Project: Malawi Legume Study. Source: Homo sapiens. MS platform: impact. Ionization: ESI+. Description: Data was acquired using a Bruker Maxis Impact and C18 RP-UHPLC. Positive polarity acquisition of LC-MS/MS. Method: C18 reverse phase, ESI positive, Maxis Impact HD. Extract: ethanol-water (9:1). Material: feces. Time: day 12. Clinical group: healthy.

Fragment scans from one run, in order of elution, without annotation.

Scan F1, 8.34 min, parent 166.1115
81.0435; I=5
98.8718; I=7
123.1113; I=5
124.0873; I=100
125.0863; I=10
148.0880; I=19
149.0708; I=5
150.0648; I=12

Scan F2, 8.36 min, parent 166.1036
84.0830; I=5
121.0814; I=9
124.0608; I=5
124.0869; I=100
125.0737; I=10
131.0890; I=5
139.0835; I=5
148.0880; I=18
149.0812; I=8
150.0675; I=7

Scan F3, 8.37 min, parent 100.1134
83.0864; I=34
84.0828; I=21
88.0055; I=23
97.0134; I=52
100.1102; I=100

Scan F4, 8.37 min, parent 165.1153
123.0741; I=6
123.0891; I=9
124.0860; I=100
125.0785; I=16
148.0881; I=33
149.0991; I=10
163.0906; I=6
165.1130; I=70

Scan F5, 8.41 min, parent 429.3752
90.9768; I=19
135.0066; I=8
158.9637; I=17
226.9518; I=70
275.0112; I=8
316.1667; I=9
327.2841; I=9
411.3830; I=9
427.3079; I=100
429.3723; I=61

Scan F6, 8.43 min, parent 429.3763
81.0716; I=12
123.1185; I=9
159.1175; I=8
173.1334; I=7
226.9523; I=25
385.2067; I=7
393.3471; I=10
414.3514; I=8
427.3064; I=42
429.3758; I=100

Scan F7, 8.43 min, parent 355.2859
80.9471; I=6
90.9795; I=12
117.0898; I=5
159.0921; I=5
230.1385; I=7
242.8365; I=5
242.8634; I=7
294.1752; I=7
295.1177; I=6
355.2834; I=100

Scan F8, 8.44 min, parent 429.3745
90.9792; I=6
105.0688; I=5
133.1003; I=5
149.1335; I=5
158.9637; I=6
226.9495; I=12
253.1889; I=6
427.3034; I=17
427.3602; I=9
429.3767; I=100

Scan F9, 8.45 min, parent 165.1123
83.0636; I=9
124.0873; I=100
125.0731; I=18
125.0969; I=4
148.0876; I=15
165.1144; I=44

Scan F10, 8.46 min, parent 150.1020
80.9488; I=53
95.0469; I=51
104.8690; I=59
105.0332; I=86
109.0526; I=46
109.0782; I=100
110.0842; I=64
124.9718; I=39
133.0722; I=51
150.1024; I=100

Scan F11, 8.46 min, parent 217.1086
90.9781; I=7
134.0704; I=8
150.0750; I=9
170.1774; I=6
173.1093; I=5
178.1301; I=7
198.1880; I=8
202.2444; I=7
215.1368; I=6
217.1051; I=100

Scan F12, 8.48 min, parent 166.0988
84.0433; I=3
107.0567; I=4
124.0864; I=71
125.0778; I=8
148.0854; I=10
149.0833; I=6
151.0069; I=3
166.0967; I=100

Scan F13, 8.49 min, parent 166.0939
83.0630; I=4
84.0422; I=8
109.0612; I=4
123.0929; I=5
124.0868; I=100
125.0839; I=41
148.0877; I=19
149.0672; I=5
150.0898; I=5

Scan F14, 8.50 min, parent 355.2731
184.8837; I=95
210.9814; I=66
218.9186; I=100
226.9515; I=64
238.1021; I=70
253.8844; I=73
276.8734; I=64
294.1011; I=57
353.0786; I=55
353.2615; I=66

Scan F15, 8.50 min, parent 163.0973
101.0001; I=9
105.0333; I=6
122.0461; I=7
122.0725; I=7
124.0869; I=27
135.0518; I=7
135.0941; I=7
147.0720; I=5
163.0969; I=100

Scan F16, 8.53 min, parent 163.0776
84.0391; I=23
105.0357; I=58
107.0641; I=100
117.9794; I=38
122.0695; I=60
135.9928; I=17
146.0671; I=21

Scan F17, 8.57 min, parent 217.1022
80.9476; I=11
149.0689; I=5
160.0861; I=11
161.0956; I=6
175.0993; I=6
176.1191; I=6
178.1335; I=7
197.0780; I=7
200.0974; I=6
217.1047; I=100

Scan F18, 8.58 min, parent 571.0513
139.1034; I=9
162.0177; I=10
226.1049; I=9
247.8813; I=12
267.1674; I=9
268.1730; I=9
282.2762; I=9
286.9871; I=10
568.5120; I=16
571.0557; I=100

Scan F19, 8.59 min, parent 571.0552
145.0841; I=14
222.0865; I=18
239.1356; I=16
337.1029; I=34
338.1012; I=16
530.9918; I=15
546.3550; I=17
553.6229; I=16
569.2917; I=16
571.0591; I=100

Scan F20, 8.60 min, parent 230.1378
134.1061; I=11
148.0838; I=18
149.0856; I=31
150.0876; I=18
172.0883; I=21
174.9817; I=10
190.0590; I=11
190.0911; I=15
213.1185; I=12
230.1375; I=100

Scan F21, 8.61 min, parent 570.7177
117.0913; I=10
137.1084; I=8
233.1669; I=8
255.1486; I=9
338.1075; I=8
351.2239; I=7
443.9131; I=8
525.9509; I=9
568.4059; I=14
570.7190; I=100

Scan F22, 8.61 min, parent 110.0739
83.0593; I=7
88.0028; I=10
89.0038; I=8
97.0109; I=31
106.0156; I=23
107.0173; I=8
110.0718; I=100

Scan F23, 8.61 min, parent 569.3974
175.1318; I=49
186.1234; I=78
199.0862; I=56
244.1771; I=53
311.2941; I=63
337.1094; I=100
527.0513; I=52
547.2217; I=51
566.5625; I=66
566.8663; I=60

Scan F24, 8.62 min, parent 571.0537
117.0905; I=14
175.1310; I=8
186.1287; I=17
226.9555; I=8
233.1559; I=8
273.1875; I=7
338.0982; I=6
365.1330; I=6
569.4545; I=7
571.0549; I=100

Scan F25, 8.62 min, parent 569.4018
81.0320; I=67
117.0911; I=64
177.1138; I=62
184.8852; I=53
215.1467; I=100
244.1588; I=48
304.8961; I=47
313.1934; I=64
337.1172; I=51
487.3299; I=59

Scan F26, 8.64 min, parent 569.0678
81.0308; I=70
117.0947; I=46
135.0290; I=44
175.1305; I=64
226.9531; I=75
282.2736; I=41
337.1067; I=69
362.9236; I=100
429.2938; I=45
567.3647; I=43

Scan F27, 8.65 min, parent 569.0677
80.9488; I=41
81.0297; I=44
117.0903; I=91
175.1349; I=48
186.1208; I=100
226.9476; I=54
244.1690; I=85
310.3054; I=53
331.2277; I=43
567.2903; I=37

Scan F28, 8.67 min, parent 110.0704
87.0057; I=4
88.0019; I=4
96.0092; I=5
96.9732; I=4
97.0096; I=15
106.0142; I=18
110.0704; I=100

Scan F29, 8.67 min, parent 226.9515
90.9774; I=100
118.9734; I=13
157.0753; I=10
158.9633; I=28
168.0367; I=10
168.1145; I=10
182.0966; I=11
184.9928; I=10
186.1013; I=10
211.0945; I=9

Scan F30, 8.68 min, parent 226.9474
90.9764; I=100
108.9853; I=5
123.0830; I=4
151.1064; I=5
158.9624; I=37
161.9733; I=5
163.9632; I=4
168.0809; I=4
179.9708; I=5
184.9904; I=7

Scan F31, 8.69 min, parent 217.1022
80.9476; I=11
82.9447; I=16
134.0706; I=17
148.0873; I=7
150.0686; I=6
169.9616; I=5
176.1085; I=8
176.9376; I=5
177.0964; I=8
217.1046; I=100

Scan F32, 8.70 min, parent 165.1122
107.0586; I=12
122.0725; I=4
123.0646; I=5
124.0859; I=100
125.0825; I=18
136.0848; I=5
146.0803; I=4
148.0842; I=18
149.0728; I=8
165.1133; I=73

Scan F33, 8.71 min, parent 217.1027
80.9457; I=12
90.9762; I=12
125.0705; I=4
130.0584; I=6
133.9285; I=6
147.0646; I=4
162.0645; I=4
174.0757; I=10
175.0902; I=4
217.1039; I=100

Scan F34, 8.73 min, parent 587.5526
117.0900; I=100
119.1023; I=60
244.1616; I=98
251.1217; I=61
256.9167; I=70
273.2039; I=67
331.2437; I=63
363.9162; I=68
558.0306; I=63
585.4733; I=70

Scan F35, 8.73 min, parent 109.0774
92.0483; I=7
106.0177; I=12
109.0756; I=100

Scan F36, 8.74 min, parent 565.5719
162.9939; I=13
281.2936; I=26
282.2831; I=71
283.2719; I=26
309.3276; I=24
310.3090; I=100
327.3355; I=34
337.1060; I=14
563.3768; I=47
565.5652; I=92

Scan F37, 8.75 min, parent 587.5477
81.0324; I=13
117.0905; I=10
175.1330; I=6
186.1256; I=15
247.8315; I=9
248.9197; I=6
351.2263; I=7
389.2527; I=6
586.0320; I=7
587.5530; I=100

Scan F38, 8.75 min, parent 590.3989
81.0318; I=8
186.1316; I=5
238.7577; I=6
337.0961; I=6
344.9057; I=9
587.5485; I=100
588.3849; I=10
588.5563; I=61
588.8947; I=9
590.4018; I=82

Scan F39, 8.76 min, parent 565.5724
226.9487; I=19
282.2782; I=89
299.2989; I=18
309.3275; I=23
310.3099; I=100
327.3346; I=29
337.1010; I=17
562.3262; I=25
563.3872; I=29
565.5693; I=69

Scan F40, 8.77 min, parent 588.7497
80.9478; I=43
81.0295; I=78
175.1371; I=67
184.8916; I=100
186.1270; I=65
215.1447; I=80
290.2178; I=46
367.1612; I=46
371.2455; I=57
586.0496; I=53

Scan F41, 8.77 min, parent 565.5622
226.9499; I=22
281.2921; I=14
282.2777; I=100
283.2833; I=15
309.3256; I=13
310.3110; I=95
311.3097; I=13
312.3108; I=14
562.3272; I=13
565.5645; I=45

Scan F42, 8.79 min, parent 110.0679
83.0618; I=7
92.0494; I=2
97.0088; I=8
106.0145; I=8
110.0714; I=100

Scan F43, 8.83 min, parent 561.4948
252.8776; I=11
282.2771; I=100
309.3296; I=16
310.3084; I=73
311.3097; I=12
327.3321; I=16
515.3280; I=12
559.3825; I=41
559.5154; I=15
559.8679; I=12

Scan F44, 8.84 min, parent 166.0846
84.0455; I=5
107.0604; I=4
124.0868; I=100
125.0701; I=9
125.0862; I=8
148.0874; I=4

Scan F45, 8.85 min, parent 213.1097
94.0562; I=6
116.8419; I=10
132.0781; I=5
149.0707; I=7
153.1293; I=6
168.0648; I=4
181.0808; I=4
197.2076; I=7
198.0850; I=6
213.1124; I=100

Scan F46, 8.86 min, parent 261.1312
87.9752; I=6
126.0295; I=11
138.0988; I=5
161.0877; I=7
169.0422; I=7
178.0475; I=6
203.1445; I=5
246.8940; I=7
252.9570; I=8
261.1315; I=100

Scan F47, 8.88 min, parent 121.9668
98.9472; I=1
108.9422; I=2
121.9661; I=100

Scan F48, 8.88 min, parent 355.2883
90.9775; I=5
139.0746; I=7
210.0805; I=6
218.9240; I=6
226.9593; I=5
230.1402; I=6
240.1799; I=4
272.1585; I=10
308.9223; I=6
355.2832; I=100

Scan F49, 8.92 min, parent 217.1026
80.9484; I=15
90.9696; I=4
121.0713; I=4
148.0807; I=4
158.0729; I=4
160.0838; I=4
173.1096; I=5
173.9894; I=4
186.0960; I=5
217.1037; I=100

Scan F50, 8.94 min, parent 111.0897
83.0610; I=7
86.0665; I=6
88.0052; I=16
93.0424; I=5
97.0088; I=53
98.0087; I=19
99.0707; I=9
109.0146; I=9
111.0901; I=100

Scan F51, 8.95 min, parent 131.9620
86.0903; I=8
97.0098; I=7
101.0113; I=8
115.9654; I=6
116.0537; I=5
121.9662; I=100
122.9691; I=12
123.9629; I=9
131.9606; I=17

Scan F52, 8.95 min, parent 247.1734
124.0868; I=100
125.0920; I=14
148.0843; I=8
207.1283; I=5

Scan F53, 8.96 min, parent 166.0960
107.0565; I=4
124.0872; I=70
125.0857; I=8
148.0855; I=6
149.0836; I=4
166.0970; I=100

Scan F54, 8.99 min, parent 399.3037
96.0031; I=4
121.1053; I=4
184.8877; I=7
205.0956; I=5
213.9773; I=4
285.8086; I=5
337.1036; I=10
341.0974; I=5
397.2940; I=8
399.3062; I=100

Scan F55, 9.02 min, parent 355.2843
120.0426; I=5
181.0764; I=5
194.0713; I=5
217.0778; I=6
230.1402; I=6
257.0934; I=5
326.1356; I=6
337.1023; I=5
353.1871; I=12
355.2803; I=100

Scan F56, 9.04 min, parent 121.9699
79.1096; I=92
83.0607; I=100

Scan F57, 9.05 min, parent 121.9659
80.0530; I=3
80.9399; I=2
83.0610; I=3
103.9570; I=2
107.9757; I=2
121.9657; I=100

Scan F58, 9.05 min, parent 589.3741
81.0305; I=6
90.9731; I=5
257.1501; I=5
310.3221; I=5
337.1029; I=9
494.3943; I=5
494.8944; I=7
587.4114; I=8
587.4799; I=5
587.5457; I=100

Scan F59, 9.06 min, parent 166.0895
81.0438; I=4
124.0866; I=100
125.0773; I=8
148.0903; I=8
149.0704; I=7

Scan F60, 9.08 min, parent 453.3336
90.9783; I=4
165.1123; I=4
187.0138; I=8
187.0360; I=48
188.0411; I=7
281.1439; I=4
290.1331; I=5
331.0170; I=4
451.2697; I=8
453.3373; I=100

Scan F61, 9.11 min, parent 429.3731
90.9755; I=22
147.0168; I=13
158.9642; I=14
165.0924; I=26
166.0891; I=11
177.1278; I=14
226.9461; I=28
427.2309; I=11
427.3010; I=53
429.3752; I=100

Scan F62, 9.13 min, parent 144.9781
121.9658; I=100
123.9647; I=5
131.9614; I=10
144.9816; I=27

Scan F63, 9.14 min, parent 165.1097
83.0603; I=5
120.0092; I=4
124.0873; I=100
125.0688; I=5
148.0859; I=22
149.0793; I=6
165.1126; I=50

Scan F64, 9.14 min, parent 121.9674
98.9511; I=1
106.0642; I=2
121.9662; I=100

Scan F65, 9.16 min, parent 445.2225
90.9784; I=14
135.1120; I=11
195.9604; I=15
196.1092; I=13
214.1113; I=11
233.0207; I=10
263.9609; I=13
399.2339; I=24
443.2437; I=14
443.3378; I=100

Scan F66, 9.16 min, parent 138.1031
95.0599; I=4
97.0751; I=7
121.0634; I=7
123.0781; I=6
138.1021; I=100

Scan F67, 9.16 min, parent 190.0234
87.9745; I=100
105.0053; I=57
107.0618; I=100
135.0927; I=68
145.0755; I=53
147.0464; I=63
148.0869; I=42
163.1232; I=65
173.1126; I=58
188.1088; I=45

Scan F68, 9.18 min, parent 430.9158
90.9767; I=25
158.9639; I=34
165.0915; I=26
168.9918; I=12
216.9212; I=15
226.9515; I=100
428.3098; I=36
428.3528; I=14
429.2881; I=41
429.3864; I=24

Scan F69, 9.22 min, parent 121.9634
96.0433; I=2
98.9490; I=3
121.9658; I=100

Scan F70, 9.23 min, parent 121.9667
81.0441; I=1
82.0707; I=1
90.9399; I=2
106.0628; I=2
111.0585; I=2
121.9654; I=100

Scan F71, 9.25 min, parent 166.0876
83.0609; I=5
124.0866; I=100
125.0805; I=19
126.0756; I=6
148.0849; I=16
149.0704; I=6

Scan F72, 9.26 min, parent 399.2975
184.8904; I=43
230.8935; I=41
251.9486; I=43
284.7751; I=40
285.1109; I=43
333.1660; I=41
355.1514; I=39
364.3046; I=43
397.2197; I=100
397.2990; I=76

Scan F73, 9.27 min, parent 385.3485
90.9768; I=22
109.0640; I=40
121.0974; I=15
147.0125; I=15
181.0848; I=21
341.0876; I=16
341.1908; I=20
383.2823; I=100
383.3682; I=22
385.3470; I=83

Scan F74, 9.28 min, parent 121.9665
93.1004; I=1
100.9486; I=1
105.0728; I=1
113.0159; I=1
121.9659; I=100

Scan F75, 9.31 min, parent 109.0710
98.5113; I=100

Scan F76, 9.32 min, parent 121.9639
90.9330; I=1
95.0548; I=1
98.9457; I=1
108.0654; I=1
108.9441; I=1
121.9652; I=100

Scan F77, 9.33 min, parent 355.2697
123.0015; I=38
142.1194; I=42
158.9661; I=39
195.1224; I=38
198.0818; I=49
226.9544; I=41
309.0308; I=46
353.1274; I=39
353.2127; I=75
353.2675; I=100

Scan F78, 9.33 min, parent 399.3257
105.0066; I=65
105.0319; I=61
131.0623; I=70
140.0779; I=74
147.0877; I=67
191.9086; I=78
337.0962; I=98
353.2440; I=65
397.2478; I=100
397.2902; I=96

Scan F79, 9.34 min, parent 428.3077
90.9764; I=33
158.9640; I=27
184.8886; I=22
190.0158; I=13
226.9486; I=100
233.0246; I=15
258.8964; I=10
358.9945; I=10
381.3162; I=12
428.3084; I=12

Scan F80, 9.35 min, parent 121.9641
95.0638; I=2
103.9550; I=2
121.9654; I=100

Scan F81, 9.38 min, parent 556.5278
226.9511; I=18
264.2705; I=37
300.2825; I=26
337.1013; I=19
538.5132; I=20
539.5200; I=18
553.3463; I=29
554.3443; I=19
554.4282; I=15
556.5331; I=100

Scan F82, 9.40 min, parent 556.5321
226.9503; I=19
264.2695; I=100
282.2817; I=22
536.5078; I=51
537.5092; I=19
538.5154; I=36
539.5344; I=16
553.3558; I=27
553.8401; I=18
556.5265; I=20

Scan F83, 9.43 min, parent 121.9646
81.0461; I=2
121.9655; I=100

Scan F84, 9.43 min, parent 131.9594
86.0970; I=12
97.0114; I=5
121.9655; I=100
122.9726; I=5
130.0616; I=6
131.9554; I=8

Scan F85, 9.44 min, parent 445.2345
90.9754; I=4
101.0754; I=6
256.0018; I=4
259.0298; I=4
259.1263; I=5
333.1067; I=5
399.2322; I=10
443.2511; I=7
443.3301; I=37
445.2345; I=100

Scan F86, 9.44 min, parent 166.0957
83.0604; I=4
124.0866; I=85
125.0792; I=6
148.0846; I=5
149.0865; I=4
166.0973; I=100

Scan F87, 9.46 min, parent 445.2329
179.0616; I=3
315.0977; I=5
337.0919; I=4
341.1939; I=3
345.1874; I=4
389.1729; I=4
440.5136; I=3
443.2617; I=3
443.3322; I=42
445.2354; I=100

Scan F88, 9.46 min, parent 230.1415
121.9757; I=30
125.0684; I=30
132.0698; I=30
148.0846; I=100
149.0733; I=86
184.8847; I=53
189.1141; I=56
190.1193; I=38
190.9052; I=32
227.7906; I=52

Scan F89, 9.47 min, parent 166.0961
83.0613; I=4
124.0858; I=58
125.0781; I=5
148.0845; I=6
166.0977; I=100

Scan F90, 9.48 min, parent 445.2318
180.0726; I=6
225.0764; I=5
231.0403; I=9
315.1019; I=7
331.9510; I=6
389.1674; I=7
399.2204; I=8
443.2309; I=11
443.3352; I=49
445.2347; I=100

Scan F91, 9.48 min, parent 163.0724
105.0342; I=67
120.0549; I=94
121.0745; I=48
123.0912; I=91
124.0841; I=100
125.0741; I=82
127.0110; I=48

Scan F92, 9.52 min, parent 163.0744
105.0161; I=62
105.0325; I=100
107.0594; I=33
125.0802; I=44
135.0525; I=38
148.0836; I=44
163.0713; I=92

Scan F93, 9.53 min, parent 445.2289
158.9608; I=12
195.9689; I=11
237.1486; I=10
259.0507; I=10
315.0961; I=42
361.3126; I=11
389.1723; I=27
443.2215; I=25
443.2986; I=33
443.3329; I=100

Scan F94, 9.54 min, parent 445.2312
81.0332; I=3
195.9722; I=5
259.0340; I=7
312.1559; I=4
331.9437; I=4
343.1619; I=4
389.1624; I=4
443.2205; I=4
443.3351; I=33
445.2341; I=100

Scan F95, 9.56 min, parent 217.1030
80.9481; I=10
82.9466; I=5
90.9758; I=3
96.0495; I=3
118.0634; I=3
158.0595; I=3
158.0955; I=3
172.0863; I=3
215.1293; I=4
217.1031; I=100

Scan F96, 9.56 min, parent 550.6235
165.1644; I=9
216.9257; I=14
224.1092; I=10
226.9487; I=10
235.1273; I=10
262.7244; I=11
287.9141; I=9
355.2780; I=14
454.9443; I=10
550.6307; I=100

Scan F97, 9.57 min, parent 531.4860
90.9761; I=9
136.0097; I=9
158.9644; I=12
226.9511; I=24
233.0270; I=9
263.9578; I=8
294.9360; I=9
337.1018; I=9
436.9462; I=12
531.4852; I=100

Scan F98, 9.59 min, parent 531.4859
90.9764; I=12
135.0054; I=3
158.9592; I=3
191.0042; I=4
195.9683; I=4
226.9528; I=14
255.1306; I=3
263.9596; I=3
396.0521; I=3
531.4850; I=100

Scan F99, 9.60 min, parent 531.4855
90.9755; I=6
123.0503; I=3
134.9881; I=2
147.0112; I=2
158.9651; I=6
218.9156; I=3
225.8622; I=3
226.9506; I=26
368.9541; I=3
531.4866; I=100

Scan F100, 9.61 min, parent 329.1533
90.9789; I=31
105.0063; I=10
125.0935; I=10
137.0641; I=11
149.0582; I=17
158.9676; I=13
172.9886; I=13
327.1484; I=17
327.2226; I=10
329.1542; I=100

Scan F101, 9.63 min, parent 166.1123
124.0856; I=100
125.0805; I=20
148.0855; I=6

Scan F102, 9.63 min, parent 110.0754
93.0488; I=6
97.0090; I=22
106.0163; I=23
110.0719; I=100

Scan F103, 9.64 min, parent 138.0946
80.0485; I=90
116.9666; I=100
121.0782; I=83

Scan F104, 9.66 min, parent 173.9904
113.0654; I=61
132.0490; I=74
132.0630; I=68
134.0707; I=100
135.0927; I=50
159.0924; I=71

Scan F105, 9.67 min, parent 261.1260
90.9774; I=10
125.0320; I=5
126.0244; I=14
132.9856; I=4
138.1107; I=4
158.9600; I=4
165.1234; I=5
187.0858; I=4
192.1771; I=4
261.1281; I=100

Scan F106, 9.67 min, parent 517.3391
98.0261; I=8
101.0761; I=8
197.0742; I=13
201.0403; I=8
216.9265; I=14
247.0961; I=10
313.2711; I=9
491.2676; I=8
515.3542; I=100
517.3364; I=28

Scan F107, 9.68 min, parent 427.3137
80.9503; I=28
90.9771; I=100
133.1059; I=22
195.0981; I=20
226.9507; I=89
253.1485; I=33
291.1618; I=26
293.1173; I=25
321.9026; I=22
383.2211; I=26

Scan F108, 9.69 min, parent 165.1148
107.0580; I=4
124.0862; I=100
125.0715; I=14
125.0927; I=9
148.0854; I=22
165.1124; I=58

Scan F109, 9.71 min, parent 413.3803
95.0852; I=8
109.0673; I=12
123.0803; I=13
251.0855; I=9
254.1413; I=12
271.0457; I=8
304.1099; I=11
411.2039; I=12
411.2437; I=9
413.3760; I=100

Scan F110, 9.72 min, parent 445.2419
132.9560; I=6
163.0802; I=6
170.0289; I=6
173.0765; I=6
259.0334; I=8
389.1724; I=9
399.2326; I=8
443.2589; I=6
443.3322; I=46
445.2365; I=100

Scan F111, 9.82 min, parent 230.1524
92.9767; I=31
130.9646; I=26
132.0512; I=29
137.1057; I=35
148.0859; I=100
149.0803; I=45
175.1012; I=49
188.9767; I=29
189.1119; I=30
195.1495; I=31

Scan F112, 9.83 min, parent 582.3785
115.0766; I=50
195.9679; I=50
235.9578; I=38
263.9594; I=100
271.1140; I=68
303.9555; I=42
331.9525; I=39
337.0999; I=54
348.9760; I=38
399.9309; I=48

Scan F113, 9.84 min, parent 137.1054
95.0619; I=4
119.0636; I=7
120.9779; I=7
121.0906; I=6
137.1068; I=100

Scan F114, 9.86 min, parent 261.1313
90.9764; I=8
126.0232; I=13
160.0979; I=4
203.1061; I=4
204.1190; I=6
206.1157; I=5
220.1161; I=4
245.1171; I=5
251.9046; I=5
261.1287; I=100

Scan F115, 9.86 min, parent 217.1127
80.9507; I=100
82.9450; I=23
87.9780; I=14
90.9777; I=79
122.0803; I=16
134.0708; I=13
147.9973; I=13
148.0891; I=13
166.1686; I=13
177.0872; I=17

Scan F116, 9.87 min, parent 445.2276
101.0690; I=20
259.0330; I=18
315.0849; I=13
315.1001; I=13
331.9438; I=27
343.1602; I=13
389.1694; I=30
399.2393; I=25
443.1919; I=14
443.3357; I=100

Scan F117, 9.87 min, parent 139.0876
85.0763; I=44
95.0767; I=47
98.0993; I=30
99.0784; I=30
121.0767; I=100
121.9589; I=28
122.0735; I=40
137.1068; I=32

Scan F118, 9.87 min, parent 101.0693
83.0884; I=6
101.0705; I=100
